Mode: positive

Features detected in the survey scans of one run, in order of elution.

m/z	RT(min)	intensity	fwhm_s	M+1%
455.218	9.06	1.9e1	8	-
468.228	9.06	1.9e1	5	-
116.970	9.06	1.6e1	9	-
144.969	9.06	1.4e1	8	-
876.280	9.06	8.1e0	5	-
409.161	9.08	4.1e1	8	-
106.074	9.08	2.2e1	13	-
487.245	9.08	1.4e1	5	-
102.948	9.08	8.1e0	7	-
425.126	9.10	3.0e1	7	-
265.098	9.10	1.1e1	8	-
433.242	9.11	2.4e1	12	-
146.959	9.11	1.3e1	16	-
155.970	9.11	1.2e1	11	-
102.007	9.11	1.0e1	14	-
153.958	9.13	2.0e1	37	-
211.431	9.13	7.1e0	6	-
133.931	9.13	6.1e0	11	-
221.003	9.15	6.1e0	10	-
178.992	9.17	2.3e1	13	-
253.015	9.17	1.0e1	10	-
425.134	9.18	2.8e1	14	-
515.044	9.18	2.8e1	6	-
172.975	9.18	2.8e1	15	-
135.970	9.18	2.4e1	33	-
186.923	9.18	1.9e1	9	-
512.053	9.18	1.6e1	11	-
127.040	9.18	1.2e1	15	-
630.013	9.18	1.1e1	12	-
100.080	9.18	1.0e1	6	-
149.987	9.18	7.8e0	6	-
409.155	9.20	4.2e1	7	39
487.102	9.20	3.4e1	15	-
482.100	9.20	3.0e1	7	-
102.094	9.20	2.5e1	11	-
385.166	9.20	2.3e1	13	-
420.226	9.20	2.2e1	11	-
263.089	9.20	1.8e1	7	-
472.251	9.20	1.7e1	10	-
204.977	9.20	1.5e1	6	-
